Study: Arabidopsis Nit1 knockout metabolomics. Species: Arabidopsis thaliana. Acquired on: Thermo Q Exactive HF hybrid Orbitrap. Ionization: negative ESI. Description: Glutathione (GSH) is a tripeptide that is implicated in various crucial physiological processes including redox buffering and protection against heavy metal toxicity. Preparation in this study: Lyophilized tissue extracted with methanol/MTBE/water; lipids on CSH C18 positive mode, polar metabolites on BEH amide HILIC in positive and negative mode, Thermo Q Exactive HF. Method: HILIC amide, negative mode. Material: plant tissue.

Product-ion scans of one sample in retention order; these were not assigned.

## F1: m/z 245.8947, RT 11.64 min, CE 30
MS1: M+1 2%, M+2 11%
mz: 61.9870,199.9013,245.8948
rel. int.: 100,37,35

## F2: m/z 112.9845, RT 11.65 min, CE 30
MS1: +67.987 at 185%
mz: 55.0981,68.9941,72.7876,78.7296,82.1726,94.5216
rel. int.: 69,100,67,93,81,83

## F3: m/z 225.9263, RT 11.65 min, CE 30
mz: 61.9870,225.9263
rel. int.: 100,59

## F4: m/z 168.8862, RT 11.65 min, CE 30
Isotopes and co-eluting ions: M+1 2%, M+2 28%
mz: 61.9870,122.8931
rel. int.: 10,100

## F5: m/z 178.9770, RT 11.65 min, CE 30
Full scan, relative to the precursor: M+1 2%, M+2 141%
mz: 71.0127,90.9969,104.9268,134.9869,150.9533,178.9769
rel. int.: 4,30,15,100,5,26

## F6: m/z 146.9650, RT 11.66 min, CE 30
mz: 61.9870
rel. int.: 100

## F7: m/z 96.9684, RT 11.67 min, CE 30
mz: 78.9578,96.9684
rel. int.: 100,14

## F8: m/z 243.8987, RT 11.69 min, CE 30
mz: 61.9870,103.9190,149.9120,151.9160,197.9062,215.9202,243.8994
rel. int.: 100,9,5,7,52,12,40

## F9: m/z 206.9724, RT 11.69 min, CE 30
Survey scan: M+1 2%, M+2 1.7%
mz: 118.9919,162.9821,206.9721
rel. int.: 37,100,26

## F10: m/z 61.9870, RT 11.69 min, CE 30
mz: 61.9870
rel. int.: 100

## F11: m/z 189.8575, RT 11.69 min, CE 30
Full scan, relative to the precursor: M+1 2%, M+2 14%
mz: 61.9870,143.8642,161.8749,189.8575
rel. int.: 16,100,50,15

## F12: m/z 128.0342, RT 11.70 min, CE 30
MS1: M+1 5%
mz: 50.1776,56.6308,90.0387,128.0342
rel. int.: 2,2,2,100

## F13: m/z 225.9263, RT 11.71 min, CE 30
mz: 61.9870,225.9265
rel. int.: 100,60

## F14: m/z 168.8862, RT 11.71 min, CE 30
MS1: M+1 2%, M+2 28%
mz: 61.9870,122.8931
rel. int.: 10,100

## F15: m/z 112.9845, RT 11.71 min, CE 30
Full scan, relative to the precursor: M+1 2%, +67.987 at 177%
mz: 68.9945,72.9723,91.5047
rel. int.: 100,93,90

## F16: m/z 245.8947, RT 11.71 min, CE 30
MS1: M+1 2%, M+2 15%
mz: 61.9870,199.9012,245.8947
rel. int.: 100,45,38

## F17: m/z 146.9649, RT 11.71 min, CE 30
mz: 61.9870,102.9478
rel. int.: 100,4

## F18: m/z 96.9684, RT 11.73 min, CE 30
mz: 78.9578,96.9684
rel. int.: 100,15

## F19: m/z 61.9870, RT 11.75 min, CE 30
mz: 61.9870
rel. int.: 100

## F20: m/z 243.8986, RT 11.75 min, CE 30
mz: 61.9870,103.9189,149.9121,151.9166,197.9062,215.9200,243.8993
rel. int.: 100,10,5,6,43,11,44

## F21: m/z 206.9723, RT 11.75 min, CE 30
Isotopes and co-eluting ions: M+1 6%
mz: 118.9919,160.9159,162.9820,206.9724
rel. int.: 36,5,100,30

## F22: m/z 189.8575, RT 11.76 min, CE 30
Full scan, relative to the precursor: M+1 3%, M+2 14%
mz: 61.9870,143.8642,161.8750,189.8577
rel. int.: 17,100,51,17

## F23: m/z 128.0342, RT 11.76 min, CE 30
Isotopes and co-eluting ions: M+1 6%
mz: 55.4218,66.0569,75.6376,124.1197,128.0342
rel. int.: 3,3,3,3,100

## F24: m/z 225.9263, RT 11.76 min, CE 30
mz: 61.9870,225.9265
rel. int.: 100,58

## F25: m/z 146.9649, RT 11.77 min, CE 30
mz: 61.9870,102.9473
rel. int.: 100,4

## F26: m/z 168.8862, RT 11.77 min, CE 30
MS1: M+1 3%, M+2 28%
mz: 61.9870,122.8931
rel. int.: 9,100

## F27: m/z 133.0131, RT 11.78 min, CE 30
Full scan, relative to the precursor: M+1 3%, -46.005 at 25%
mz: 71.0124,80.9798,115.0024,133.0132
rel. int.: 61,11,100,22

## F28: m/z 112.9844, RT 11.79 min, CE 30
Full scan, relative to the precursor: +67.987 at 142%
mz: 68.9945,88.1194
rel. int.: 100,100

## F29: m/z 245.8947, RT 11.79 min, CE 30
mz: 61.9870,199.9011,245.8948
rel. int.: 100,44,42

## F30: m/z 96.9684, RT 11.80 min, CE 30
mz: 78.9578,96.9683
rel. int.: 100,13

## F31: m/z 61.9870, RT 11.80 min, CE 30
mz: 61.9870
rel. int.: 100

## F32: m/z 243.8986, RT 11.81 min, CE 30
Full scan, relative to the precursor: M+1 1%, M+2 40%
mz: 61.9870,103.9191,149.9124,151.9158,197.9062,215.9203,243.8993
rel. int.: 100,9,5,6,46,11,38

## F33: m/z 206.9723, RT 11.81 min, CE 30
mz: 118.9919,160.9165,162.9821,206.9720
rel. int.: 34,5,100,34

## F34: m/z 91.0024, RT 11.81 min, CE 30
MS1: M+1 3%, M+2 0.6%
mz: 52.3374,68.1603
rel. int.: 89,100

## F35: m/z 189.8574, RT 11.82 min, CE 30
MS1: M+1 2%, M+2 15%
mz: 61.9870,143.8642,161.8749,189.8574
rel. int.: 16,100,51,14

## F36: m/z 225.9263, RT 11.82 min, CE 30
mz: 61.9870,225.9264
rel. int.: 100,59

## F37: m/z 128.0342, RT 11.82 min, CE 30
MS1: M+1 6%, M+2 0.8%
mz: 70.8511,90.2913,98.7013,128.0343
rel. int.: 3,3,3,100

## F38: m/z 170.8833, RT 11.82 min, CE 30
mz: 61.9870,124.8901
rel. int.: 10,100

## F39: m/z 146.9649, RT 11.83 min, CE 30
mz: 61.9870,102.9478
rel. int.: 100,4

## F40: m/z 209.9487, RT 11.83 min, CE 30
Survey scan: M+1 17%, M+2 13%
mz: 61.9870,209.9488
rel. int.: 100,68

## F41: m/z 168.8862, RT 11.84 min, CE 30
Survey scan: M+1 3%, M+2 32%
mz: 61.9870,122.8931
rel. int.: 10,100

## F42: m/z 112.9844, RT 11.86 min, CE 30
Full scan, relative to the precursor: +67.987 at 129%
mz: 53.3789,68.9942,76.9186,99.2150
rel. int.: 73,100,81,83

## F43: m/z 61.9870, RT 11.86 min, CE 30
mz: 61.9870
rel. int.: 100

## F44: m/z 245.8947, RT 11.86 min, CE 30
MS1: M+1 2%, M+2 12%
mz: 61.9870,199.9012,217.0037,245.8949
rel. int.: 100,40,5,33

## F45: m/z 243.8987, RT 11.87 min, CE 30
mz: 61.9870,103.9190,149.9121,151.9159,197.9061,215.9202,243.8993
rel. int.: 100,8,4,6,47,11,44

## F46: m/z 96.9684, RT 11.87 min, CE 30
mz: 78.9578,96.9684
rel. int.: 100,17

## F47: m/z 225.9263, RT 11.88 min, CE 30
mz: 61.9870,225.9264
rel. int.: 100,61

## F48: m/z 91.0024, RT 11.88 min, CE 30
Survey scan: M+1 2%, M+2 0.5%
mz: 52.6105,54.8400,60.1106,69.2356
rel. int.: 100,98,99,89

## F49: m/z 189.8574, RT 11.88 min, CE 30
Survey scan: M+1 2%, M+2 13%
mz: 61.9870,143.8642,161.8749,189.8574
rel. int.: 17,100,48,15

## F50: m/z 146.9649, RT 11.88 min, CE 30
mz: 61.9870
rel. int.: 100

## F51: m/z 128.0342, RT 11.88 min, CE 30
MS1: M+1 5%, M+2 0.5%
mz: 82.8659,128.0342
rel. int.: 2,100

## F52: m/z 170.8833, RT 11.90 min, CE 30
mz: 61.9870,124.8901
rel. int.: 9,100

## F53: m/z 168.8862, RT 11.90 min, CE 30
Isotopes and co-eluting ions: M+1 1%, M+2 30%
mz: 61.9870,122.8931
rel. int.: 9,100

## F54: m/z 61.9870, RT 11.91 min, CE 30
mz: 61.9870
rel. int.: 100

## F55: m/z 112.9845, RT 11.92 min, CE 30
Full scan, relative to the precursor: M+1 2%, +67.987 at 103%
mz: 55.5932,59.2903,68.9942,88.7741
rel. int.: 54,53,100,64

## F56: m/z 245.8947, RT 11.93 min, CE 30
mz: 61.9870,199.9011,217.0074,245.8950
rel. int.: 100,39,4,37

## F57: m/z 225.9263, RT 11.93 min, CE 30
mz: 61.9870,225.9264
rel. int.: 100,64

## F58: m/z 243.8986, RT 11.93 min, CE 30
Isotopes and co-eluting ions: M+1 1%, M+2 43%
mz: 61.9870,103.9190,149.9120,151.9162,197.9061,215.9199,243.8992
rel. int.: 100,8,5,6,48,10,43

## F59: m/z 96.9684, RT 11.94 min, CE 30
mz: 78.9578,96.9684
rel. int.: 100,17

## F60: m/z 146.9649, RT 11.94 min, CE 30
mz: 61.9870
rel. int.: 100

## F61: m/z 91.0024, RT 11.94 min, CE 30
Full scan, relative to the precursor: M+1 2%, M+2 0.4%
mz: 58.9681,64.9332,77.0100,81.9248,83.0381
rel. int.: 78,82,100,77,86

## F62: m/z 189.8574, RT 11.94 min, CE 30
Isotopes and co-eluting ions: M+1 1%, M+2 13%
mz: 61.9870,143.8642,161.8749,189.8575
rel. int.: 17,100,51,15

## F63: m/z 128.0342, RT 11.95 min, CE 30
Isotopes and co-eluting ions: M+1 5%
mz: 93.2074,107.0706,128.0342
rel. int.: 3,3,100

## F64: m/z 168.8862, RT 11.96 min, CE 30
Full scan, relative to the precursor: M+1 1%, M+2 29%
mz: 61.9870,122.8931
rel. int.: 10,100

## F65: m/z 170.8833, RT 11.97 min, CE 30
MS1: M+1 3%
mz: 61.9870,124.8901
rel. int.: 10,100

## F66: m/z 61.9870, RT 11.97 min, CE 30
mz: 61.9870
rel. int.: 100

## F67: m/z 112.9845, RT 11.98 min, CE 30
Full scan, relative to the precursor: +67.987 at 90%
mz: 68.9944,104.4782
rel. int.: 100,76

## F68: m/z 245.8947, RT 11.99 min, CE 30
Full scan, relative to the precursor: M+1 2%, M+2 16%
mz: 61.9870,199.9014,245.8948
rel. int.: 100,41,40

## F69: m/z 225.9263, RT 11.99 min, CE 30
mz: 61.9870,225.9265
rel. int.: 100,67

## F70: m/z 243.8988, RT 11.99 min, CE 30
mz: 61.9870,103.9190,151.9158,197.9061,215.9203,243.8993
rel. int.: 100,8,4,41,8,38

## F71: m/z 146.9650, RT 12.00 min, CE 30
mz: 61.9870
rel. int.: 100

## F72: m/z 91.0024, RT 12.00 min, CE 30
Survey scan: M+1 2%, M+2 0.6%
mz: 50.9348,54.1515,60.9791,65.9893
rel. int.: 88,91,100,85

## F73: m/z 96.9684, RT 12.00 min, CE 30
mz: 78.9578,96.9682
rel. int.: 100,14

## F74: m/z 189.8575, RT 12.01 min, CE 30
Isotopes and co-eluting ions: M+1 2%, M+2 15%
mz: 61.9870,143.8642,161.8749,189.8577
rel. int.: 16,100,52,15

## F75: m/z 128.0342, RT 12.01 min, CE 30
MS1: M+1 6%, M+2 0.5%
mz: 63.5249,128.0342
rel. int.: 3,100

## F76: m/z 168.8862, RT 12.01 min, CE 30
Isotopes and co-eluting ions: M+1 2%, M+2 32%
mz: 61.9870,122.8930
rel. int.: 9,100

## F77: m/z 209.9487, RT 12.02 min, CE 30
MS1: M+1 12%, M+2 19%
mz: 61.9870,209.9488
rel. int.: 100,72

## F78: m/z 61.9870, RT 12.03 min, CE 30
mz: 61.9870
rel. int.: 100

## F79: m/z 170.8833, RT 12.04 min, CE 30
mz: 61.9870,124.8901
rel. int.: 9,100

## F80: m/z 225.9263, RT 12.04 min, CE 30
mz: 61.9870,225.9264
rel. int.: 100,61

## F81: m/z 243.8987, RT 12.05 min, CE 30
mz: 61.9870,103.9190,149.9120,151.9138,197.9062,215.9202,243.8995
rel. int.: 100,9,5,5,43,8,39

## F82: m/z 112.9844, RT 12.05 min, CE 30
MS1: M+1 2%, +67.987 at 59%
mz: 50.8365,66.9179,68.9946,71.7318,80.1511,81.3270,105.7822,106.5426
rel. int.: 75,73,100,81,73,69,79,92

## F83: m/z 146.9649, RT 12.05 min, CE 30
mz: 61.9870
rel. int.: 100

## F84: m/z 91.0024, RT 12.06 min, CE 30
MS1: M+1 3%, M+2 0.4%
mz: 50.5552,63.9223,76.1077
rel. int.: 80,96,100

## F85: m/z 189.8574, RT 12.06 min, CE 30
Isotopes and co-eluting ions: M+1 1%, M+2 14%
mz: 61.9870,143.8642,161.8749,189.8575
rel. int.: 17,100,51,15

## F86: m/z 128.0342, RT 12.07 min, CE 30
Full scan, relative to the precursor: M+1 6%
mz: 60.8147,71.4317,120.3346,128.0342
rel. int.: 2,2,2,100

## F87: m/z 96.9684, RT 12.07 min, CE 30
mz: 78.9578,96.9683
rel. int.: 100,15

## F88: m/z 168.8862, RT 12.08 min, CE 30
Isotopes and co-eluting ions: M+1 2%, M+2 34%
mz: 61.9870,122.8931
rel. int.: 9,100

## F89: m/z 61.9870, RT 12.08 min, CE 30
mz: 61.9870
rel. int.: 100

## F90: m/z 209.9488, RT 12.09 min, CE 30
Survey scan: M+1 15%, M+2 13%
mz: 61.9870,209.9488
rel. int.: 100,71

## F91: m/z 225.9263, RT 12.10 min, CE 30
mz: 61.9870,225.9265
rel. int.: 100,58

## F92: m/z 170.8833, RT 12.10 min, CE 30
mz: 61.9871,124.8901
rel. int.: 10,100

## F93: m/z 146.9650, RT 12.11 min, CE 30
mz: 61.9870
rel. int.: 100

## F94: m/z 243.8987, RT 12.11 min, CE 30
mz: 61.9870,103.9190,151.9154,197.9061,215.9198,243.8994
rel. int.: 100,7,5,47,8,40

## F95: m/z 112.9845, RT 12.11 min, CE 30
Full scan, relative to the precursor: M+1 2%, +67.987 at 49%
mz: 65.1812,68.9944,71.2453,81.8701,84.7745,102.3483
rel. int.: 27,100,28,30,30,31

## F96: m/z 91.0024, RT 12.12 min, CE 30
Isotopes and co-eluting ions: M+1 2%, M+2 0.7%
mz: 61.6887,61.9465,66.3420,67.6587,73.8252
rel. int.: 100,92,99,97,98

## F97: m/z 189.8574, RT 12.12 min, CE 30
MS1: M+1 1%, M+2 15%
mz: 61.9870,143.8642,161.8749,189.8576
rel. int.: 16,100,50,13

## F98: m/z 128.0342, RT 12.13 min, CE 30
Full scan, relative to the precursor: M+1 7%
mz: 59.9881,80.0708,105.0272,128.0342
rel. int.: 2,3,3,100

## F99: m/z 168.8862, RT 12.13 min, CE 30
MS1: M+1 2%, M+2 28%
mz: 61.9870,122.8930
rel. int.: 9,100

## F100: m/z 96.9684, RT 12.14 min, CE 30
mz: 78.9578,96.9683
rel. int.: 100,13
